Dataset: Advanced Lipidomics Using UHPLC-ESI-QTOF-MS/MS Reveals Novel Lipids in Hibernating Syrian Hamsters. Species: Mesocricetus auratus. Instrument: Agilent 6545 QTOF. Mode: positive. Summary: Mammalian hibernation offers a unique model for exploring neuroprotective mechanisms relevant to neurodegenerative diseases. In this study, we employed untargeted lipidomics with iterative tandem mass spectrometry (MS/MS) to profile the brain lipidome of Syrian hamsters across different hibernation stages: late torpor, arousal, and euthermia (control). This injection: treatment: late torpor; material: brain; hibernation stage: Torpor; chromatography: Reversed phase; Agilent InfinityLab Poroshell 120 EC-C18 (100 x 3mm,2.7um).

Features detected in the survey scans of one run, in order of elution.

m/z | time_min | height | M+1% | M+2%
864.649 | 7.78 | 1.1e3 | 59 | -
889.529 | 7.78 | 1.1e3 | 54 | -
912.547 | 7.78 | 9.2e2 | 43 | -
734.470 | 7.78 | 8.3e2 | - | -
721.549 | 7.80 | 3.9e3 | 47 | 13
886.554 | 7.80 | 2.2e3 | 51 | 20
820.525 | 7.80 | 1.7e3 | 57 | -
540.304 | 7.80 | 1.2e3 | - | -
694.578 | 7.80 | 8.7e2 | - | -
846.539 | 7.80 | 8.0e2 | - | -
620.573 | 7.81 | 2.4e3 | 42 | -
712.488 | 7.81 | 1.7e3 | 46 | -
254.138 | 7.81 | 8.7e2 | - | -
922.565 | 7.83 | 1.5e3 | 62 | -
856.506 | 7.83 | 1.4e3 | 49 | -
798.645 | 7.85 | 4.2e3 | 48 | 20
780.634 | 7.85 | 3.2e3 | 63 | -
834.523 | 7.85 | 2.9e3 | 46 | -
820.626 | 7.85 | 2.8e3 | 44 | 17
287.207 | 7.86 | 9.6e2 | - | -
728.586 | 7.86 | 9.0e2 | - | -
717.576 | 7.88 | 2.0e3 | 47 | -
720.553 | 7.88 | 1.8e3 | - | -
547.399 | 7.88 | 1.3e3 | 49 | -
858.631 | 7.88 | 9.2e2 | 57 | -
477.368 | 7.88 | 7.3e2 | - | -
285.229 | 7.90 | 3.4e3 | - | -
814.549 | 7.90 | 1.6e3 | 25 | -
878.491 | 7.90 | 7.8e2 | - | -
629.550 | 7.90 | 7.4e2 | 51 | -
522.597 | 7.91 | 6.1e3 | 38 | -
605.454 | 7.91 | 1.6e3 | 51 | -
461.286 | 7.91 | 1.4e3 | - | -
655.602 | 7.91 | 7.5e2 | - | -
325.228 | 7.91 | 7.4e2 | - | -
654.600 | 7.93 | 1.0e3 | - | -
445.369 | 7.95 | 5.4e3 | 31 | -
762.594 | 7.95 | 1.6e3 | 46 | -
821.583 | 7.96 | 1.4e3 | - | -
749.614 | 7.96 | 8.8e2 | 58 | -
102.092 | 7.96 | 8.0e2 | - | -
582.556 | 7.98 | 1.7e3 | 39 | -
784.490 | 8.00 | 5.8e3 | 42 | -
830.567 | 8.00 | 2.1e3 | 49 | -
697.608 | 8.00 | 1.0e3 | - | -
866.638 | 8.01 | 5.4e3 | 56 | 18
798.575 | 8.01 | 4.1e3 | 45 | 19
866.489 | 8.01 | 1.4e3 | 46 | -
805.617 | 8.01 | 1.2e3 | 52 | -
388.317 | 8.01 | 1.0e3 | - | -
760.486 | 8.01 | 8.7e2 | 45 | -
706.537 | 8.03 | 4.2e3 | 46 | 13
577.519 | 8.03 | 2.0e3 | 46 | -
734.613 | 8.03 | 1.7e3 | - | -
862.553 | 8.03 | 1.7e3 | 53 | -
738.503 | 8.03 | 1.6e3 | 50 | -
711.494 | 8.03 | 9.9e2 | - | -
826.476 | 8.03 | 9.7e2 | 41 | -
972.433 | 8.03 | 8.9e2 | 57 | -
774.572 | 8.05 | 9.0e2 | 54 | -
724.569 | 8.06 | 1.3e3 | 43 | -
140.126 | 8.06 | 1.0e3 | - | -
228.178 | 8.06 | 8.9e2 | - | -
739.571 | 8.08 | 1.5e3 | - | -
820.586 | 8.08 | 1.2e3 | - | -
435.266 | 8.08 | 8.7e2 | - | -
735.590 | 8.10 | 8.1e2 | 65 | -
756.634 | 8.11 | 4.8e3 | 49 | -
798.644 | 8.11 | 1.8e3 | 39 | -
780.630 | 8.11 | 1.4e3 | 68 | -
738.623 | 8.11 | 1.4e3 | 66 | -
112.112 | 8.11 | 8.7e2 | - | -
171.155 | 8.11 | 8.4e2 | - | -
463.316 | 8.11 | 8.1e2 | - | -
399.317 | 8.13 | 1.4e3 | - | -
880.554 | 8.13 | 1.3e3 | - | -
456.285 | 8.13 | 1.0e3 | - | -
845.493 | 8.13 | 9.4e2 | - | -
922.565 | 8.13 | 7.9e2 | 61 | -
778.610 | 8.15 | 4.1e3 | 57 | -
449.337 | 8.15 | 2.1e3 | - | -
823.511 | 8.15 | 2.1e3 | - | -
824.661 | 8.16 | 1.9e3 | 61 | -
686.555 | 8.16 | 7.8e2 | - | -
806.649 | 8.18 | 1.7e3 | 48 | -
846.640 | 8.18 | 1.3e3 | 58 | 41
116.144 | 8.18 | 9.3e2 | - | -
764.640 | 8.18 | 8.4e2 | 63 | -
948.580 | 8.18 | 8.0e2 | 61 | -
862.607 | 8.18 | 7.9e2 | 58 | -
782.650 | 8.20 | 3.1e3 | 55 | 18
824.516 | 8.20 | 1.6e3 | - | -
272.258 | 8.20 | 8.3e2 | - | -
309.227 | 8.20 | 8.1e2 | - | -
804.630 | 8.21 | 1.6e3 | - | -
773.581 | 8.21 | 1.2e3 | - | -
906.570 | 8.21 | 9.0e2 | 55 | -
694.618 | 8.21 | 8.1e2 | - | -
760.629 | 8.23 | 2.0e3 | 51 | -
198.993 | 8.23 | 9.4e2 | - | -
164.925 | 8.26 | 9.5e2 | - | -
765.583 | 8.26 | 8.0e2 | - | -
725.517 | 8.28 | 1.6e3 | - | -
756.553 | 8.30 | 8.0e2 | 70 | -
505.387 | 8.31 | 2.2e3 | - | -
731.605 | 8.31 | 1.0e3 | - | -
820.586 | 8.33 | 2.7e3 | 59 | 22
148.954 | 8.33 | 8.5e2 | - | -
490.292 | 8.33 | 8.0e2 | - | -
608.572 | 8.35 | 2.1e3 | 45 | -
190.941 | 8.36 | 2.2e3 | - | -
213.009 | 8.36 | 1.4e3 | - | -
579.535 | 8.40 | 2.4e3 | 36 | -
774.646 | 8.40 | 1.9e3 | 50 | 22
796.625 | 8.40 | 8.8e2 | 67 | -
629.550 | 8.41 | 1.6e3 | 52 | -
828.622 | 8.41 | 8.0e2 | - | -
768.550 | 8.45 | 3.5e3 | 45 | -
153.139 | 8.45 | 2.9e3 | - | -
692.558 | 8.45 | 1.8e3 | 56 | -
796.584 | 8.45 | 1.6e3 | 61 | -
850.557 | 8.45 | 8.9e2 | - | -
172.115 | 8.45 | 8.2e2 | - | -
804.622 | 8.46 | 3.6e3 | 42 | 15
790.545 | 8.46 | 1.5e3 | 45 | 47
371.162 | 8.46 | 8.0e2 | - | -
716.552 | 8.46 | 7.5e2 | - | -
742.537 | 8.48 | 2.8e3 | 46 | -
800.660 | 8.48 | 1.8e3 | 58 | -
822.641 | 8.50 | 7.8e2 | 68 | -
126.111 | 8.51 | 1.9e3 | - | -
178.124 | 8.51 | 1.1e3 | - | -
669.577 | 8.53 | 1.9e3 | 46 | -
932.586 | 8.53 | 9.7e2 | 60 | -
980.439 | 8.53 | 9.6e2 | 56 | -
790.654 | 8.53 | 7.9e2 | 62 | -
798.526 | 8.53 | 7.7e2 | - | -
808.666 | 8.55 | 3.0e3 | 56 | 23
692.522 | 8.55 | 1.0e3 | - | -
405.368 | 8.55 | 8.4e2 | - | -
792.491 | 8.56 | 4.4e3 | 55 | 14
776.545 | 8.56 | 2.6e3 | - | -
806.574 | 8.56 | 2.4e3 | 55 | -
830.646 | 8.56 | 1.7e3 | 57 | -
842.638 | 8.56 | 1.5e3 | 65 | -
874.494 | 8.56 | 1.2e3 | 66 | -
214.253 | 8.56 | 1.2e3 | - | -
888.623 | 8.56 | 1.1e3 | 56 | -
752.660 | 8.56 | 8.8e2 | 51 | -
778.539 | 8.58 | 3.1e3 | 58 | -
124.112 | 8.58 | 1.9e3 | - | -
792.588 | 8.58 | 1.4e3 | 58 | -
866.637 | 8.58 | 8.5e2 | 65 | -
830.567 | 8.58 | 7.9e2 | 63 | -
912.637 | 8.60 | 1.5e3 | 51 | 28
890.655 | 8.61 | 2.2e3 | 61 | 26
445.369 | 8.63 | 3.1e3 | 34 | 15
110.096 | 8.63 | 2.9e3 | - | -
103.131 | 8.63 | 2.3e3 | - | -
450.341 | 8.63 | 1.1e3 | - | -
887.561 | 8.66 | 3.5e3 | 65 | 21
909.544 | 8.66 | 1.6e3 | 65 | -
164.128 | 8.70 | 1.5e3 | - | -
812.660 | 8.70 | 1.1e3 | 51 | -
794.651 | 8.70 | 9.5e2 | 53 | -
131.162 | 8.70 | 8.7e2 | - | -
772.585 | 8.71 | 5.4e3 | 48 | -
860.540 | 8.71 | 1.8e3 | 60 | -
882.522 | 8.71 | 9.7e2 | 57 | -
704.522 | 8.71 | 9.3e2 | 64 | -
865.579 | 8.71 | 7.4e2 | - | -
631.565 | 8.73 | 8.2e2 | - | -
796.584 | 8.75 | 3.8e3 | 49 | -
758.649 | 8.75 | 2.0e3 | - | -
674.511 | 8.75 | 1.5e3 | 45 | -
234.185 | 8.75 | 7.3e2 | - | -
152.107 | 8.76 | 9.3e2 | - | -
774.543 | 8.78 | 5.8e3 | 45 | -
796.524 | 8.78 | 1.3e3 | 48 | -
780.632 | 8.78 | 7.5e2 | 52 | -
695.593 | 8.80 | 2.8e3 | 47 | -
582.545 | 8.80 | 1.4e3 | 42 | -
864.576 | 8.80 | 1.1e3 | - | -
741.598 | 8.80 | 9.8e2 | 47 | -
759.653 | 8.80 | 9.4e2 | - | -
848.583 | 8.81 | 4.0e3 | 54 | 14
782.554 | 8.81 | 3.0e3 | 53 | -
742.538 | 8.81 | 2.7e3 | 50 | -
564.535 | 8.81 | 1.5e3 | 48 | -
165.055 | 8.83 | 9.1e2 | - | -
766.538 | 8.85 | 6.2e3 | 45 | -
638.607 | 8.88 | 1.0e3 | - | -
810.514 | 8.88 | 8.4e2 | 63 | -
772.525 | 8.90 | 1.3e3 | - | -
784.665 | 8.90 | 1.2e3 | 50 | -
429.374 | 8.91 | 1.2e3 | - | -
810.701 | 8.91 | 7.4e2 | - | -
506.391 | 8.95 | 1.0e3 | - | -
730.537 | 8.95 | 9.3e2 | - | -
585.446 | 8.96 | 1.2e3 | - | -
